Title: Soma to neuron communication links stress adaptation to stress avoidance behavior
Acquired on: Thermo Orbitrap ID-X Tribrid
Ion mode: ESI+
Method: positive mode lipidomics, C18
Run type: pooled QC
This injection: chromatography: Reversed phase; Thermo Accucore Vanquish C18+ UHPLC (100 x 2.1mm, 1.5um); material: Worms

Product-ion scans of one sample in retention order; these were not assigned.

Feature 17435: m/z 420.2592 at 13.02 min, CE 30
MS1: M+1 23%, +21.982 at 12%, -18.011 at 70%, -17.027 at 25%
59.6286   93; 73.5307   95; 98.5427   91; 148.7534   100

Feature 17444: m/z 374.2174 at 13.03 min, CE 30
234.1864   100; 336.7033   82; 342.1855   84; 344.3806   86

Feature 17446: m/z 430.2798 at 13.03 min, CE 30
88.1121   100; 156.2002   74; 157.8936   72; 284.1580   70; 293.0251   81; 302.8065   72; 380.6878   76

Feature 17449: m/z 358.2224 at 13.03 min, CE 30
53.0243   85; 61.9675   85; 71.1011   81; 72.0745   86; 74.8789   100; 89.9398   80; 90.0372   85; 96.1286   90; 112.0101   99; 113.8408   92; 148.9120   82; 164.8292   95; 239.0414   79; 259.7654   93; 298.1667   80; 311.1257   96; 315.6744   79; 320.1768   83

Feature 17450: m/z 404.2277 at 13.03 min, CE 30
64.2847   78; 68.0847   65; 86.1968   89; 87.1300   76; 88.1118   100; 94.5369   67; 345.7831   78

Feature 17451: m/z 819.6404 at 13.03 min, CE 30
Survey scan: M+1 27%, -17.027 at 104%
86.0963   21; 95.0852   4; 109.0535   2; 109.1012   4; 121.1011   3; 146.9815   100; 184.0730   68; 185.0770   7; 325.6768   3; 465.2390   4; 475.1215   3; 605.5458   3; 615.5330   33; 637.5161   96; 637.6528   3; 761.5052   42

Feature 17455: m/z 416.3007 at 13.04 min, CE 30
53.7939   60; 74.1183   55; 78.1420   65; 88.1119   100; 136.7258   62; 141.9189   56; 190.2582   57; 196.7628   49

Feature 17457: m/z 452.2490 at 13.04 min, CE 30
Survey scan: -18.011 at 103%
89.0593   100; 118.8627   84; 212.1706   77; 219.8374   74; 430.1086   73

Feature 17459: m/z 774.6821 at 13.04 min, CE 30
184.0731   100; 233.0406   17; 350.1630   19; 685.4786   19

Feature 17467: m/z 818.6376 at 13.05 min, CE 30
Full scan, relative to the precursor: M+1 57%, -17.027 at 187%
144.0552   2; 184.0732   100; 487.2481   2; 739.3394   2; 760.5855   9

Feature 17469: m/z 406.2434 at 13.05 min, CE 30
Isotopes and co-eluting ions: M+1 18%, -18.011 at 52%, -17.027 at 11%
56.8355   83; 66.9521   86; 67.4624   100; 84.2697   97; 100.4326   100; 103.4057   86; 272.5663   85; 282.6279   96; 378.5014   84

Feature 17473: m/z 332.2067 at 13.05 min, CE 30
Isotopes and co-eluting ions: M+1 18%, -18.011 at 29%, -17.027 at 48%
50.6823   89; 54.6035   100; 59.2692   78; 64.8384   86; 66.2117   84; 70.1819   85; 72.2612   84; 72.8838   92; 85.4177   87

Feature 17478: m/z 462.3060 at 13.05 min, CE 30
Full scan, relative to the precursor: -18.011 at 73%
50.8902   97; 62.7949   100; 74.5467   86; 125.2741   78

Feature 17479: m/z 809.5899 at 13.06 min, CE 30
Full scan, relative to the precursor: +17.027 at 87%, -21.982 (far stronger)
85.8921   3; 86.0963   16; 146.9815   45; 147.9859   3; 184.0731   100; 215.9071   3; 502.3286   4; 548.8795   3; 604.5402   10; 625.5192   5; 626.5213   31; 750.5219   13; 784.5114   3; 809.5845   12

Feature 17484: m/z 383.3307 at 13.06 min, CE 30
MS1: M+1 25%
70.9193   27; 123.0804   24; 200.8272   24; 383.3288   100

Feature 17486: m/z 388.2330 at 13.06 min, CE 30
88.1120   100; 95.5638   63; 152.3482   65; 160.1016   70; 205.6923   65

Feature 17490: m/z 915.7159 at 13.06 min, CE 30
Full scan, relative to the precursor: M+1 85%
184.0731   100; 300.0153   5; 502.3273   8; 518.3590   6; 798.5997   6

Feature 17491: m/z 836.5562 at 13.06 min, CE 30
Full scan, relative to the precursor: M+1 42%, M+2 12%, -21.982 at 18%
162.9557   12; 184.0729   100; 278.0993   4; 777.4771   11

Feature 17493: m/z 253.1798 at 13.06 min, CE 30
57.3361   90; 89.9786   94; 125.5271   93; 247.3677   100

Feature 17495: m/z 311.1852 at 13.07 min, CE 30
57.0946   85; 77.6309   80; 122.9058   100; 123.1163   96; 154.7531   89; 157.7819   93

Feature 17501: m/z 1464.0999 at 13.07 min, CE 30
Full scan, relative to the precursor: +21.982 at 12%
156.4833   2; 184.0730   100; 210.5497   2; 296.8871   2; 760.5904   11

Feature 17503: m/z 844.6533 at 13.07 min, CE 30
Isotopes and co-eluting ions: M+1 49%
184.0732   100; 185.0769   3; 467.7118   2; 661.5163   3; 786.5999   9

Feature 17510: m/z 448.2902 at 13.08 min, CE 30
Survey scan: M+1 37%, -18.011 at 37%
88.1124   100; 137.1622   65; 182.1078   71; 211.9251   74; 242.2609   68; 244.0666   67; 415.9069   69

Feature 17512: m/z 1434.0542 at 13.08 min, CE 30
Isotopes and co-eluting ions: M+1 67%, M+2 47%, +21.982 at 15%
210.7566   5; 285.0919   5; 563.5026   100; 564.5065   12; 589.5194   93; 590.5249   16; 611.6638   6

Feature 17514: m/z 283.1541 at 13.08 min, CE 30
61.1275   89; 92.4128   85; 106.4846   91; 108.2363   87; 161.3155   95; 167.1483   100; 243.4375   79

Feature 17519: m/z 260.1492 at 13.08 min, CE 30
58.1737   99; 67.6620   100; 70.0362   83; 182.6038   98

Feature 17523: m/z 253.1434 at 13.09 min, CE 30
50.5513   84; 84.1890   87; 87.9426   100

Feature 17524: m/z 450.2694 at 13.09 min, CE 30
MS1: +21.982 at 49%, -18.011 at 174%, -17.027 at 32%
164.1167   82; 329.2658   89; 331.0746   100; 386.1998   91

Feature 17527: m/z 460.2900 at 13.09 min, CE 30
67.0949   67; 127.5924   82; 159.0659   100; 170.3423   75; 298.5289   80; 372.5134   80

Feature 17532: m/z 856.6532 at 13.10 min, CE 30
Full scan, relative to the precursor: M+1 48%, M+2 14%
184.0418   3; 184.0731   100; 245.0271   2; 292.7370   2; 761.2579   2; 798.5920   10

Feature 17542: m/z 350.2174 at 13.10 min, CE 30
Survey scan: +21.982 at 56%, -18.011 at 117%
114.8542   92; 170.9457   100; 216.7392   83; 236.6346   84

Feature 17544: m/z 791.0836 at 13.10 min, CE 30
86.0963   7; 88.9617   4; 146.9821   4; 173.8490   4; 184.0731   100; 185.0764   40; 186.0778   40; 187.0814   10; 588.3660   4; 727.6808   3

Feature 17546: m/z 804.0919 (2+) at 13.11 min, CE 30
184.0732   100; 185.0767   16; 186.0805   8; 275.3412   7; 310.5834   7; 421.9888   8; 625.5178   12; 637.5190   10; 761.5052   8; 808.5765   14; 1133.7914   10

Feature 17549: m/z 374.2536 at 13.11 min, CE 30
52.0252   95; 189.6056   100

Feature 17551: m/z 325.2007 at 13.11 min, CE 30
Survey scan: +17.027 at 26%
56.4319   89; 70.3852   74; 82.3949   82; 84.3922   78; 123.0796   100; 198.6487   74; 237.2267   96

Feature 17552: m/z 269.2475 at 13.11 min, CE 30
66.9930   83; 68.0000   80; 69.0305   90; 69.0398   80; 75.9976   89; 88.8660   82; 89.0375   81; 108.1104   100; 140.9998   90; 151.8846   100; 159.1850   97; 168.9357   83; 171.1247   92; 181.0808   80; 184.1966   82; 198.8130   80; 217.9005   89; 257.9575   95

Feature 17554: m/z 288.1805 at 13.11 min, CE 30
88.0762   47; 106.0861   100; 133.9390   37; 167.0797   34; 227.1996   40

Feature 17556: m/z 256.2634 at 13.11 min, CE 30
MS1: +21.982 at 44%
55.9769   23; 143.8810   21; 201.2030   21; 256.2628   100

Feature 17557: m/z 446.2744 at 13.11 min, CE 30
140.7264   84; 215.6313   100; 292.7563   88; 412.0056   90

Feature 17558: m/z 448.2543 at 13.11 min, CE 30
54.3619   86; 60.3808   71; 71.0032   70; 88.1114   100; 95.7745   79; 98.7736   82; 112.7279   94; 155.7343   86; 161.0483   74; 201.4974   84; 246.5754   85

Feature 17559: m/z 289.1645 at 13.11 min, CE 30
104.0583   100; 133.5944   80; 162.2430   76; 285.5270   79

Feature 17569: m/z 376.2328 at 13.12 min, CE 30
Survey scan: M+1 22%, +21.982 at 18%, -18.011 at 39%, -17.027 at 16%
97.0634   100; 113.0593   66; 243.2055   63; 335.0101   61

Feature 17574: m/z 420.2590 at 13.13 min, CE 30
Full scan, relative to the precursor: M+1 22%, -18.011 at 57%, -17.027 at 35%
52.7524   84; 65.2328   100; 198.3398   99

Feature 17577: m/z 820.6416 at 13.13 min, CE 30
86.0963   24; 120.8810   3; 146.9816   100; 184.0728   21; 281.3169   4; 465.2362   5; 502.3276   4; 548.1551   3; 596.8772   4; 605.5486   6; 615.5330   26; 616.5372   6; 637.5170   91; 638.5223   11; 761.5047   33; 762.5139   7

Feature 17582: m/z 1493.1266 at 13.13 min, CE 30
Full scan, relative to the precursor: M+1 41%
184.0732   100; 185.0773   14; 186.0775   7; 209.1664   5; 496.4742   5; 1151.5631   6

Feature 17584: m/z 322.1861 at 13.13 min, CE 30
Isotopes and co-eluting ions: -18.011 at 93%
54.1237   83; 79.2269   88; 91.2156   83; 147.4250   77; 169.1832   77; 231.9892   85; 317.3902   100

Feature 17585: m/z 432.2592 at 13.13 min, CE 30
53.0818   76; 57.0201   77; 62.9925   78; 63.9461   80; 70.0011   81; 96.0554   87; 117.9877   76; 118.1003   92; 119.0845   81; 121.1335   89; 123.0819   82; 131.9581   87; 177.9328   81; 187.2283   86; 197.8632   86; 240.0655   87; 361.1435   83; 399.8582   100

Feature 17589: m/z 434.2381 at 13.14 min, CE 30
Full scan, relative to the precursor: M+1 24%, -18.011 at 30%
63.8465   75; 69.2914   77; 80.6821   66; 101.3688   86; 114.7099   100; 116.1382   75; 207.0272   75; 311.4927   80

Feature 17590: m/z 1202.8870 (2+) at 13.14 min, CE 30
184.0734   100; 209.5020   45; 809.5787   63; 1168.7922   62

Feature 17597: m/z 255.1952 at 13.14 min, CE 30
109.1011   100; 142.1074   95

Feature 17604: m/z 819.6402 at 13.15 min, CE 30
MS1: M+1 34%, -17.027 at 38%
86.0963   22; 146.9815   40; 184.0729   100; 185.0768   10; 189.9732   8; 423.3819   9; 615.5338   18; 637.5090   45; 660.9930   9; 761.5021   17

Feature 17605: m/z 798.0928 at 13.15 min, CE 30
86.0962   3; 124.9997   2; 184.0733   100

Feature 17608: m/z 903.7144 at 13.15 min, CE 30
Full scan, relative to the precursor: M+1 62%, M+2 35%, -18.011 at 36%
124.1503   3; 184.0731   100; 300.0153   6; 301.0123   4; 351.7480   3; 382.7631   3; 388.2029   3; 504.3451   11; 505.3504   6; 786.6031   8

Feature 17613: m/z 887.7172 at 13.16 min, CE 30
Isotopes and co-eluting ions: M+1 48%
124.4356   45; 173.8300   44; 184.0729   100

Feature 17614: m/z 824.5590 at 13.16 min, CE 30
124.9997   2; 162.9557   2; 184.0731   100; 185.0767   5; 186.0775   1; 765.4818   1

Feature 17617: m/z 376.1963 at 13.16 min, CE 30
64.4759   98; 244.7705   100; 323.3089   99

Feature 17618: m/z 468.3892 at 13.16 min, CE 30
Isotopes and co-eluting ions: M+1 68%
89.0590   92; 133.0858   100; 135.9134   89; 210.0382   92; 393.3599   82; 405.1982   80

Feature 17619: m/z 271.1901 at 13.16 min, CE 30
56.6549   99; 165.2564   100

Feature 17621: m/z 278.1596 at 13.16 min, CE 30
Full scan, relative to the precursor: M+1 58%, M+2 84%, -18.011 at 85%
80.9491   28; 89.2909   30; 149.0235   100; 168.5609   30; 205.3257   34

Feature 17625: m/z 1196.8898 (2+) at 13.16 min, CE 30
184.0728   100; 185.2346   14; 581.0072   15; 808.5729   28; 2240.7236   19

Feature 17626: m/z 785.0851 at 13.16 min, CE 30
86.0963   4; 124.9998   2; 146.9815   4; 184.0731   100; 601.5151   1; 615.5362   2; 725.5045   1

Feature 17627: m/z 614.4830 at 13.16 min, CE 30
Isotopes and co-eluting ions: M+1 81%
69.8839   25; 89.0597   49; 133.0861   100; 180.0564   37; 227.1956   27

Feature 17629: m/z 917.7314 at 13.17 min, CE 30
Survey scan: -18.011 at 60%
184.0732   100; 186.4885   9; 447.7870   12

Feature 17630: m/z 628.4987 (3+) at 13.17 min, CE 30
177.1112   100; 345.7736   70; 432.6279   69; 432.7783   66; 773.5426   71; 837.1694   66; 967.5869   76; 1031.2192   71

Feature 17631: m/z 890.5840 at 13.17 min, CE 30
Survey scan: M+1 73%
117.9842   41; 146.9820   75; 150.9880   42; 184.0740   69; 322.6926   38; 625.5182   100; 633.0521   42; 644.4174   37; 749.5075   76; 808.5832   82

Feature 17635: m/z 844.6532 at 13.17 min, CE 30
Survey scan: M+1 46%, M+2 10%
146.9818   1; 184.0731   100; 661.5154   3; 786.6011   7

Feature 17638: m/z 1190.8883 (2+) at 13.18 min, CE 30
184.0732   100; 185.8692   4; 204.6593   4; 504.3454   19; 603.5356   9; 625.5154   16; 626.5247   5; 749.5050   15; 750.5070   7; 786.6078   13; 808.5791   38; 809.5893   14; 1282.1276   5

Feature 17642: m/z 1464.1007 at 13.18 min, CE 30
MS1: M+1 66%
184.0730   100; 562.0273   16; 622.2892   19

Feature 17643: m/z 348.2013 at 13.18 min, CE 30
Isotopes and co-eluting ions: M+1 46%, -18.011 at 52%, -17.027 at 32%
51.9324   90; 74.5935   100; 119.9232   95; 163.5961   87; 184.5051   90; 234.3237   87; 290.9127   94

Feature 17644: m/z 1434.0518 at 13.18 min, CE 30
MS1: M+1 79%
185.0824   62; 407.0049   56; 505.9447   53; 563.5021   100; 711.8795   50; 894.9532   55; 895.7440   56

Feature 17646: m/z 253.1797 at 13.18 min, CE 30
58.5227   92; 63.4717   89; 71.9190   94; 73.7917   89; 125.9096   96; 141.0915   95; 163.4580   100

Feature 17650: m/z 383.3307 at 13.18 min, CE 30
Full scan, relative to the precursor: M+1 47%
65.6658   17; 69.4471   15; 146.5040   14; 383.3309   100

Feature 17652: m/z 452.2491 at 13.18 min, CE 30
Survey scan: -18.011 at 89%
52.9112   98; 59.0028   100; 65.9820   93; 76.0918   99

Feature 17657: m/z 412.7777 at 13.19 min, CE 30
72.0191   51; 106.9469   55; 116.9086   47; 128.0792   45; 321.2117   100
